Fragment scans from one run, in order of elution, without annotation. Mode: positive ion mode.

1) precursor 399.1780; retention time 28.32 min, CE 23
* [61.0168, 2]
* [67.0094, 2]
* [74.0250, 2]
* [89.9937, 2]
* [95.0410, 2]
* [141.9009, 2]
* [228.9738, 2]
* [399.1777, 100]

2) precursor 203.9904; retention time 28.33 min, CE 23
* [54.0180, 25]
* [57.0536, 23]
* [104.1364, 24]
* [158.1103, 21]
* [164.0555, 24]
* [203.9909, 100]

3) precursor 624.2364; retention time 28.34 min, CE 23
* [70.6117, 86]
* [93.7351, 90]
* [235.0364, 100]
* [347.1876, 99]
* [483.1443, 90]

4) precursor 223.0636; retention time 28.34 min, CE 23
* [50.4266, 19]
* [78.7489, 18]
* [92.6099, 19]
* [100.8005, 19]
* [128.5271, 17]
* [133.6373, 18]
* [137.5499, 19]
* [150.5296, 18]
* [210.3808, 18]
* [223.0633, 100]

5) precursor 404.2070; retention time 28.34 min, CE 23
* [51.9530, 38]
* [59.9704, 41]
* [106.9065, 45]
* [130.8542, 48]
* [228.9623, 100]

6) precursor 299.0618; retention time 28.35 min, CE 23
* [50.0365, 74]
* [71.0836, 98]
* [163.2024, 86]
* [225.1272, 100]
* [290.9493, 89]

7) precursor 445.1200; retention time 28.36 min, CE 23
* [51.8784, 82]
* [51.9232, 82]
* [73.8728, 94]
* [74.3514, 93]
* [74.5972, 100]
* [76.0936, 91]
* [77.2871, 98]
* [99.2477, 90]
* [101.4468, 94]
* [107.7587, 81]
* [117.5340, 83]
* [242.8702, 84]
* [267.4249, 93]

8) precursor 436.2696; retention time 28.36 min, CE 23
* [100.9073, 18]
* [172.0141, 19]
* [195.8714, 20]
* [202.0775, 100]
* [380.3157, 21]

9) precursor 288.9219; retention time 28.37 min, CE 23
* [100.9487, 20]
* [113.8832, 24]
* [130.9564, 25]
* [195.7906, 20]
* [202.0777, 100]
* [220.9339, 23]
* [232.2521, 20]
* [286.3233, 23]

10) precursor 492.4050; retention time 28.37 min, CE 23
* [58.0217, 17]
* [186.8385, 14]
* [202.0778, 100]
* [203.0855, 19]
* [232.7548, 13]
* [232.8803, 15]
* [247.1208, 14]
* [289.7987, 13]
* [297.0004, 14]
* [331.9590, 15]

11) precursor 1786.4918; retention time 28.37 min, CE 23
* [194.6313, 22]
* [202.0781, 100]
* [209.5745, 29]
* [224.5021, 22]
* [279.6987, 24]
* [386.6995, 27]
* [410.6364, 23]
* [589.0672, 26]

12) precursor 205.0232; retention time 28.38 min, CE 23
* [88.9782, 13]
* [202.0772, 41]
* [203.0240, 8]
* [205.0231, 100]

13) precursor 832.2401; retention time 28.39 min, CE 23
* [202.0781, 37]
* [228.9665, 10]
* [231.1886, 7]
* [239.0950, 14]
* [281.0515, 12]
* [299.0620, 12]
* [316.2297, 8]
* [355.0694, 100]
* [375.8618, 8]
* [415.0374, 20]
* [429.0893, 12]
* [525.0085, 8]

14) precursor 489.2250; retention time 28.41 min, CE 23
* [62.0539, 7]
* [238.0156, 8]
* [394.7728, 8]
* [489.2253, 100]

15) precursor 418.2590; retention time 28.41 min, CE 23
* [88.9782, 90]
* [105.1446, 94]
* [120.1463, 92]
* [138.8508, 92]
* [274.3295, 100]

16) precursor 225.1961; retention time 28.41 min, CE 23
* [81.9847, 13]
* [193.9487, 17]
* [225.1958, 100]

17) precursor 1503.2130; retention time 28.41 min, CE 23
* [181.7207, 49]
* [202.0894, 100]
* [338.2654, 50]
* [723.0693, 57]
* [781.9179, 56]
* [802.0945, 55]
* [1334.3384, 58]

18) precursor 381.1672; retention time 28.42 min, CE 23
* [94.0442, 5]
* [105.0392, 5]
* [242.9207, 5]
* [381.1667, 100]

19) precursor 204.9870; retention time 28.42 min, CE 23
* [61.9508, 13]
* [67.9333, 12]
* [88.9782, 22]
* [204.9871, 100]

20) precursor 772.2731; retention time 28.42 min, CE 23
* [87.0175, 84]
* [107.0092, 85]
* [193.1380, 81]
* [258.0470, 100]
* [331.1333, 81]
* [460.1916, 89]
* [515.4108, 88]
* [545.7590, 77]

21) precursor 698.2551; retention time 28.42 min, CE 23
* [88.9781, 100]
* [97.0434, 63]
* [101.1238, 60]
* [107.9664, 77]
* [150.1769, 72]
* [503.3969, 69]
* [618.0533, 73]

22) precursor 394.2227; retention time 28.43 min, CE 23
* [99.0067, 68]
* [161.8060, 77]
* [228.9706, 100]

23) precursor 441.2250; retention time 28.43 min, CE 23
* [136.9493, 4]
* [193.7978, 3]
* [228.9635, 5]
* [391.9760, 4]
* [441.2243, 100]

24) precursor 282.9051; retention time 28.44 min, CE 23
* [51.9203, 95]
* [65.0450, 73]
* [73.0755, 100]
* [104.0437, 78]
* [116.0652, 76]
* [127.9985, 74]
* [130.0334, 81]
* [198.0656, 88]
* [223.8732, 83]
* [231.7578, 83]
* [273.0657, 81]

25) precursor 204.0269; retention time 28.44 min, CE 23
* [58.0621, 14]
* [84.8915, 15]
* [129.9262, 19]
* [204.0270, 100]

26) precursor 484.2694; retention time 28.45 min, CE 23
* [228.9698, 89]
* [259.8198, 53]
* [287.9564, 64]
* [391.4034, 54]
* [484.2740, 100]

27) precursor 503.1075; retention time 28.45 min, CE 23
* [69.9523, 30]
* [149.0452, 51]
* [155.9487, 31]
* [193.0708, 37]
* [193.9281, 39]
* [281.0517, 46]
* [299.0617, 97]
* [415.0372, 100]

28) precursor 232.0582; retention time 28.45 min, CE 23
* [52.7321, 17]
* [53.6854, 18]
* [61.1066, 19]
* [67.3117, 18]
* [80.3961, 19]
* [96.6769, 20]
* [134.0212, 20]
* [147.7695, 19]
* [168.5931, 20]
* [211.1674, 19]
* [232.0577, 100]

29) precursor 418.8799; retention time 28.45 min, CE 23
* [57.3677, 79]
* [58.8653, 95]
* [75.7215, 84]
* [78.3746, 100]
* [149.9001, 99]
* [216.5797, 80]
* [238.9493, 84]
* [315.7021, 99]

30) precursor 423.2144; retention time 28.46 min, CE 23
* [54.0422, 10]
* [97.8611, 9]
* [314.9933, 9]
* [423.2134, 100]

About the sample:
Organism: Homo sapiens
Instrument: Thermo Orbitrap Exploris 240
Treatment: HCMV infection (TB40/E-GFP)
Material: cultured fibroblast cells
Time: 24 hours post infection
Strain: HFF-hTERT fibroblasts
Study: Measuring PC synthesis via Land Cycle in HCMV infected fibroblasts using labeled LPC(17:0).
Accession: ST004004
